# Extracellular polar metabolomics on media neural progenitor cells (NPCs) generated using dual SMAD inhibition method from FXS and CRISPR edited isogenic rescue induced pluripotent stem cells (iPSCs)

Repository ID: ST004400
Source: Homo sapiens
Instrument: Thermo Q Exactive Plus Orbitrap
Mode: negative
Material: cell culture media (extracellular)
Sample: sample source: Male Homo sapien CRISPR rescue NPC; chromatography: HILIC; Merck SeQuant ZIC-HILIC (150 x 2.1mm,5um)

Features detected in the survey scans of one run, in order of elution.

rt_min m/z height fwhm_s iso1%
7.94 96.984 4.0e5 45 -
7.94 74.992 2.2e5 27 -
7.94 146.045 2.0e5 36 -
7.94 135.011 2.0e5 21 -
7.94 173.957 1.6e5 16 -
7.94 182.056 1.5e5 17 -
7.94 81.033 1.3e5 28 -
7.94 171.138 1.3e5 30 -
7.94 316.115 1.2e5 13 -
7.94 262.093 1.2e5 14 -
7.94 226.083 1.1e5 13 -
7.94 238.083 9.9e4 14 -
7.94 113.019 9.4e4 6 -
7.94 170.045 8.9e4 6 -
7.94 367.047 6.2e4 14 -
7.94 334.126 7.9e5 11 14
7.94 412.103 7.3e4 18 -
7.96 133.051 6.6e5 10 -
7.96 137.035 6.6e5 20 -
7.96 129.018 6.0e5 76 -
7.96 148.990 4.9e5 17 -
7.96 108.019 4.7e5 9 -
7.96 82.040 4.7e5 6 -
7.96 221.012 3.5e5 27 -
7.96 99.019 2.6e5 16 -
7.96 135.970 2.0e5 31 -
7.96 116.927 1.8e5 21 -
7.96 164.082 1.8e5 13 -
7.96 153.030 1.7e5 14 -
7.96 141.003 1.6e5 14 -
7.96 175.024 1.5e5 9 -
7.96 166.061 1.4e5 6 -
7.96 140.034 1.4e5 83 -
7.96 113.034 1.0e5 7 -
7.96 215.133 9.1e4 9 -
7.96 227.992 7.8e4 14 -
7.98 154.946 6.2e5 21 -
7.98 72.016 3.4e5 20 -
7.98 146.035 2.9e5 6 -
7.98 154.068 2.7e5 9 -
7.98 139.006 2.0e5 20 -
7.98 268.104 1.2e5 9 -
7.98 179.034 8.2e4 9 -
7.98 273.039 6.7e4 10 -
7.98 229.072 6.5e4 16 -
7.99 463.094 1.3e5 14 -
8.01 359.120 8.1e5 11 -
8.01 122.035 7.6e5 10 -
8.01 120.056 7.2e5 10 -
8.01 105.045 7.0e5 7 -
8.01 159.067 6.0e5 9 -
8.01 175.061 5.2e5 14 -
8.01 107.043 4.7e5 7 -
8.01 172.062 4.6e5 7 -
8.01 162.066 4.2e5 6 -
8.01 184.061 3.2e5 11 -
8.01 198.078 3.0e5 7 -
8.01 160.051 3.0e5 7 -
8.01 213.089 2.9e5 6 -
8.01 201.077 2.9e5 6 -
8.01 116.024 2.7e5 6 -
8.01 210.078 2.4e5 6 -
8.01 133.040 2.4e5 6 -
8.01 146.071 2.4e5 9 -
8.01 108.038 2.3e5 9 -
8.01 158.046 2.2e5 7 -
8.01 228.089 2.2e5 3 -
8.01 183.067 2.1e5 6 -
8.01 214.073 2.1e5 9 -
8.01 241.084 1.9e5 3 -
8.01 188.057 1.9e5 7 -
8.01 417.188 1.9e5 17 -
8.01 196.061 1.8e5 10 -
8.01 282.033 1.8e5 13 -
8.01 242.052 1.6e5 20 -
8.01 169.050 1.5e5 14 -
8.01 205.072 1.3e5 13 -
8.01 137.939 1.3e5 11 -
8.01 349.162 1.2e5 14 22
8.01 251.105 1.2e5 4 -
8.01 257.115 1.1e5 4 -
8.01 136.039 1.0e5 9 -
8.01 438.984 9.5e4 21 -
8.01 246.099 8.8e4 16 -
8.01 174.954 8.4e4 7 -
8.01 222.078 7.0e4 4 -
8.01 252.100 7.0e4 17 -
8.01 268.095 6.9e4 4 -
8.01 250.084 6.7e4 4 -
8.01 296.126 6.7e4 4 -
8.01 254.104 6.4e4 4 -
8.01 267.100 6.3e4 17 -
8.01 251.056 6.3e4 4 -
8.01 266.116 6.1e4 4 -
8.01 298.990 1.6e5 14 -
8.01 490.978 1.2e5 16 21
8.03 383.065 8.1e5 11 14
8.03 283.030 6.7e5 14 -
8.03 106.980 6.4e5 20 -
8.03 149.044 5.8e5 24 -
8.03 546.173 5.2e5 11 -
8.03 90.026 4.6e5 33 -
8.03 169.097 3.9e5 20 -
8.03 417.155 2.5e5 17 12
8.03 138.019 1.4e5 48 -
8.03 79.956 1.4e5 10 -
8.03 193.071 1.4e5 20 -
8.03 177.040 1.4e5 14 -
8.03 220.101 1.3e5 10 16
8.03 307.085 1.0e5 13 -
8.03 78.958 9.5e4 20 -
8.03 141.066 9.1e4 7 -
8.03 262.083 9.1e4 18 -
8.03 280.094 9.0e4 16 -
8.03 340.203 8.6e4 16 -
8.03 243.044 7.8e4 11 -
8.03 238.108 7.5e4 164 -
8.03 298.106 7.1e4 9 -
8.03 372.151 6.7e4 10 -
8.03 419.086 6.7e4 9 -
8.04 367.129 1.9e5 14 -
8.04 367.125 1.5e5 14 -
8.04 280.979 9.4e4 16 -
8.04 514.284 8.6e4 24 -
8.04 473.240 6.1e4 16 -
8.05 311.169 8.1e5 19 22
8.05 325.184 7.8e5 19 -
8.05 99.007 4.9e5 45 -
8.05 95.975 2.6e5 10 -
8.05 120.995 1.9e5 24 -
8.05 178.071 1.9e5 23 -
8.05 360.123 1.1e5 6 -
8.05 108.995 6.8e4 6 -
8.05 523.060 6.6e4 13 25
8.06 269.088 1.5e5 13 -
8.06 248.080 1.3e5 10 -
8.08 118.979 6.7e5 18 -
8.08 78.965 5.1e5 41 -
8.08 152.001 4.7e5 14 -
8.08 99.044 4.3e5 25 -
8.08 339.200 3.5e5 20 -
8.08 406.902 3.3e5 13 -
8.08 265.148 3.1e5 21 18
8.08 360.011 3.0e5 13 -
8.08 322.113 2.8e5 7 9
8.08 180.033 2.1e5 6 -
8.08 239.087 1.8e5 14 -
8.08 166.017 1.7e5 31 -
8.08 239.064 1.6e5 9 -
8.08 120.037 1.3e5 10 -
8.08 227.065 1.3e5 5 -
8.08 94.950 1.2e5 11 -
8.08 150.041 9.6e4 7 -
8.08 112.015 9.4e4 9 -
8.08 383.077 9.4e4 6 -
8.08 267.066 8.6e4 27 -
8.08 127.002 8.4e4 10 -
8.08 231.099 6.9e4 4 -
8.08 269.249 6.8e4 10 -
8.08 444.086 2.0e5 16 -
8.08 326.188 1.7e5 18 -
8.08 335.095 1.1e5 8 -
8.08 427.072 1.1e5 10 19
8.08 385.115 1.0e5 14 -
8.08 232.028 9.5e4 20 -
8.08 277.033 7.3e4 13 -
8.08 294.179 7.3e4 23 -
8.10 170.045 6.9e5 13 -
8.10 403.103 6.3e5 11 -
8.10 142.050 4.8e5 63 -
8.10 151.050 3.5e5 23 -
8.10 297.153 3.3e5 20 20
8.10 308.099 2.9e5 12 -
8.10 225.061 2.3e5 17 -
8.10 217.082 2.1e5 16 -
8.10 147.029 1.7e5 27 -
8.10 123.901 1.6e5 137 -
8.10 166.050 1.4e5 28 -
8.10 140.071 1.4e5 23 -
8.10 117.054 1.2e5 10 -
8.10 176.056 9.4e4 6 -
8.11 385.092 7.5e5 10 15
8.11 563.129 1.5e5 13 25
8.11 278.981 7.6e4 31 -
8.13 306.077 6.8e5 21 -
8.13 163.049 1.9e5 25 -
8.13 356.150 1.9e5 17 -
8.13 173.082 1.4e5 6 -
8.13 78.973 1.2e5 18 -
8.13 125.004 1.0e5 7 -
8.13 456.984 7.4e4 21 -
8.13 281.027 6.6e4 10 -
8.15 145.004 6.3e5 13 -
8.15 86.023 4.3e5 33 -
8.15 138.066 1.8e5 6 -
8.15 227.052 1.6e5 7 -
8.15 271.094 1.4e5 18 -
8.15 555.155 1.4e5 10 -
8.15 97.180 1.3e5 14 -
8.15 265.020 1.1e5 14 -
